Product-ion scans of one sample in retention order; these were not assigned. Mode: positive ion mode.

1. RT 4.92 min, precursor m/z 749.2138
215.068, 100
437.193, 72
147.044, 58
393.094, 53
184.049, 33
371.114, 23
161.060, 23
438.196, 20
185.057, 19
394.098, 18
230.058, 15
749.219, 15
216.071, 13
378.107, 13

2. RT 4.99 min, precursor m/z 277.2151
81.070, 100
93.070, 97
95.086, 96
121.101, 86
135.117, 80
107.086, 68
109.101, 63
137.060, 60
79.054, 60
91.054, 45
133.101, 45
105.070, 42
149.134, 38
147.119, 37

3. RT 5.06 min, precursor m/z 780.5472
184.073, 100
86.097, 16
146.982, 13
125.000, 6
597.486, 6
185.077, 5

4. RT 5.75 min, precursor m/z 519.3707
362.188, 100
418.251, 51
306.125, 43
474.313, 39
363.194, 27
419.255, 18
250.063, 17
475.316, 17
264.268, 7
307.129, 6
251.046, 5

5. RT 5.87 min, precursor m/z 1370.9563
495.266, 100
663.454, 100
551.328, 63
607.391, 62
664.458, 44
439.203, 44
496.270, 29
608.395, 26
552.332, 22
383.141, 15
440.207, 12
708.511, 10
665.460, 6
709.502, 5

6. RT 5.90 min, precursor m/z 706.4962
495.266, 100
439.203, 49
551.328, 47
607.391, 42
496.269, 27
663.454, 27
383.141, 25
552.331, 15
608.394, 14
440.207, 11
664.457, 11
327.078, 10
384.144, 5

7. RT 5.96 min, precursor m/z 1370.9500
495.266, 100
663.454, 71
551.329, 55
607.391, 50
439.203, 44
664.457, 33
496.269, 30
608.395, 22
552.331, 20
383.140, 17
440.207, 11
708.513, 6
665.470, 4
327.083, 4

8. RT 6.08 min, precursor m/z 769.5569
352.176, 100
334.165, 93
288.159, 38
408.238, 36
306.169, 31
242.154, 25
270.148, 23
353.179, 22
316.154, 21
335.168, 19
260.164, 19
243.141, 11
409.241, 9
195.003, 9

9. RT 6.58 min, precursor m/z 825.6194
352.176, 100
334.165, 78
262.253, 45
288.159, 37
306.169, 32
353.180, 23
270.149, 23
242.154, 23
316.154, 20
260.164, 17
335.168, 16
628.604, 9
243.141, 7
289.167, 6

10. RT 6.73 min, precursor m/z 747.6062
251.091, 100
747.603, 98
353.230, 89
351.214, 56
252.095, 16
354.233, 14
205.086, 12
352.218, 10
223.099, 7
269.106, 7
81.071, 6
133.102, 6
619.483, 6
189.093, 5

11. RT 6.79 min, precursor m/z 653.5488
264.123, 100
282.133, 82
192.138, 43
190.123, 26
236.128, 19
265.126, 16
163.112, 15
283.136, 13
218.118, 11
165.128, 10
317.209, 10
195.138, 8
107.049, 8
150.091, 7

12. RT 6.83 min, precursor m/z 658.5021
658.502, 100
546.378, 18
434.251, 10
227.092, 9
547.380, 8
269.106, 3
182.157, 3
416.249, 2
435.260, 2
322.132, 1
181.088, 1
153.093, 1
89.060, 1
135.081, 1

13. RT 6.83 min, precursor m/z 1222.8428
259.169, 100
260.172, 48
219.178, 30
563.231, 27
163.114, 19
564.234, 19
203.110, 13
620.304, 13
107.050, 12
220.181, 11
675.368, 11
619.301, 11
676.370, 10
261.180, 6

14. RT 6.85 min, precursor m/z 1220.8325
259.169, 100
260.173, 26
203.107, 12
563.228, 8
219.174, 5

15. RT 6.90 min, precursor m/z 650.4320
495.266, 100
439.203, 56
551.328, 43
383.141, 43
496.268, 29
607.391, 26
327.077, 18
440.208, 15
552.344, 11
262.111, 11
234.115, 4

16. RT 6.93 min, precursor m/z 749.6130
353.230, 100
749.608, 81
354.234, 23
117.092, 4

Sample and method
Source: Zea mays with Bacillus subtilis
MS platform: Q-Exactive
Preparation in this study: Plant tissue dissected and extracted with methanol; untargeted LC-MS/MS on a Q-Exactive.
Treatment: Bacillus subtilis inoculation
Material: corn plant tissue
Extract: methanol
Dataset: Corn-Bacillus Interaction V
Keywords: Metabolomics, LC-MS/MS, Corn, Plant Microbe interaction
